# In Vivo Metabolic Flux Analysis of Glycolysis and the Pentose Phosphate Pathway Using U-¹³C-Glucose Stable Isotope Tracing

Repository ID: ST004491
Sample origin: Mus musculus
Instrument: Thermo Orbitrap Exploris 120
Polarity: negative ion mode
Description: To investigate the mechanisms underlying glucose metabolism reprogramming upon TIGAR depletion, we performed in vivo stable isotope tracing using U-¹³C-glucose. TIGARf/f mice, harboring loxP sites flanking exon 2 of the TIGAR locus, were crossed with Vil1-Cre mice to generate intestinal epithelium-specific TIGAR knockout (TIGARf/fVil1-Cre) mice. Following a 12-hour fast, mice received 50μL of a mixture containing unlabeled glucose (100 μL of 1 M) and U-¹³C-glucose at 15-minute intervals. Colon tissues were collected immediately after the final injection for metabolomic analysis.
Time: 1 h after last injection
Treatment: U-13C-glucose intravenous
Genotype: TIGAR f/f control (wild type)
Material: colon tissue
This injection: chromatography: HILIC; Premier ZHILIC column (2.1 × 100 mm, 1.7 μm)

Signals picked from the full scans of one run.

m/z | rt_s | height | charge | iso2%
119.947 | 1 | 2.4e5 | - | -
134.895 | 2 | 2.3e5 | - | -
141.017 | 3 | 4.3e5 | - | -
119.947 | 4 | 2.2e5 | - | -
168.989 | 4 | 5.9e5 | - | -
117.929 | 4 | 2.3e5 | - | -
73.030 | 5 | 4.3e5 | - | -
134.895 | 6 | 2.2e5 | - | -
168.989 | 7 | 5.5e5 | - | -
154.947 | 7 | 7.1e5 | - | -
119.947 | 7 | 2.3e5 | - | -
89.024 | 8 | 1.7e5 | - | -
196.994 | 9 | 2.9e5 | - | -
154.947 | 9 | 7.0e5 | - | -
134.895 | 11 | 2.2e5 | - | -
117.929 | 11 | 2.1e5 | - | -
196.994 | 11 | 3.0e5 | - | -
168.989 | 11 | 5.9e5 | - | -
73.029 | 11 | 4.2e5 | - | -
141.017 | 12 | 4.4e5 | - | -
134.895 | 13 | 2.4e5 | - | -
119.947 | 13 | 2.3e5 | - | -
196.994 | 14 | 2.9e5 | 1 | -
168.989 | 14 | 5.9e5 | - | -
141.017 | 14 | 4.5e5 | - | -
85.004 | 18 | 2.4e5 | - | -
154.947 | 18 | 6.6e5 | - | -
773.588 | 20 | 5.1e5 | 1 | -
635.411 | 20 | 1.8e5 | - | -
564.344 | 20 | 1.4e6 | 1 | -
407.296 | 20 | 1.4e6 | 1 | -
201.026 | 20 | 8.2e5 | - | -
655.422 | 20 | 5.6e5 | 1 | -
580.339 | 20 | 4.5e5 | 1 | -
675.520 | 20 | 4.2e5 | - | -
409.311 | 20 | 3.8e5 | - | -
703.552 | 20 | 3.4e5 | - | -
225.025 | 20 | 3.3e5 | - | -
915.599 | 20 | 2.9e5 | 1 | -
117.929 | 20 | 2.7e5 | - | -
699.520 | 20 | 2.2e5 | - | -
269.139 | 20 | 2.1e5 | - | -
498.970 | 20 | 1.9e5 | - | -
555.384 | 20 | 1.9e5 | - | -
203.086 | 20 | 9.8e5 | - | -
239.060 | 20 | 7.1e5 | - | -
585.329 | 20 | 6.6e5 | 1 | -
165.041 | 20 | 6.4e5 | - | -
402.991 | 20 | 5.6e5 | - | -
463.012 | 20 | 5.1e5 | - | -
149.010 | 20 | 4.0e5 | - | -
496.973 | 20 | 3.0e5 | - | -
555.286 | 20 | 3.0e5 | - | -
283.110 | 20 | 2.5e5 | - | -
440.946 | 20 | 2.0e5 | - | -
594.510 | 20 | 1.9e5 | - | -
429.195 | 20 | 1.5e6 | 1 | -
457.226 | 20 | 1.3e6 | - | -
463.306 | 20 | 7.4e5 | - | -
534.263 | 20 | 5.6e5 | - | -
441.322 | 20 | 5.6e5 | - | -
242.176 | 20 | 5.5e5 | - | -
285.222 | 20 | 4.8e5 | - | -
465.009 | 20 | 4.3e5 | 3 | -
477.195 | 20 | 4.0e5 | - | -
438.949 | 20 | 3.9e5 | - | -
436.952 | 20 | 3.8e5 | - | -
461.015 | 20 | 3.7e5 | - | -
415.262 | 20 | 3.4e5 | - | -
735.497 | 20 | 3.0e5 | - | -
751.528 | 20 | 2.9e5 | - | -
313.079 | 20 | 2.9e5 | - | -
567.286 | 20 | 2.5e5 | - | -
479.356 | 20 | 2.5e5 | - | -
119.017 | 20 | 2.4e5 | - | -
400.993 | 20 | 2.3e5 | - | -
413.291 | 21 | 1.2e6 | - | -
96.168 | 21 | 9.2e5 | - | -
723.593 | 21 | 8.8e5 | 1 | -
662.442 | 21 | 8.2e5 | - | -
413.246 | 21 | 6.8e5 | - | -
414.294 | 21 | 6.4e5 | - | -
839.486 | 21 | 6.0e5 | - | -
96.279 | 21 | 5.4e5 | - | -
792.490 | 21 | 5.3e5 | - | -
739.588 | 21 | 4.7e5 | - | -
433.141 | 21 | 4.1e5 | - | -
543.296 | 21 | 3.9e5 | - | -
311.202 | 21 | 3.7e5 | - | -
93.501 | 21 | 3.6e5 | - | -
412.219 | 21 | 3.0e5 | - | -
393.278 | 21 | 2.4e5 | - | -
233.155 | 21 | 1.5e6 | - | -
301.166 | 21 | 1.3e6 | - | -
815.487 | 21 | 1.2e6 | 1 | -
709.482 | 21 | 1.1e6 | 1 | -
410.222 | 21 | 8.0e5 | - | -
297.047 | 21 | 5.6e5 | - | -
699.497 | 21 | 5.2e5 | - | -
459.231 | 21 | 4.7e5 | - | -
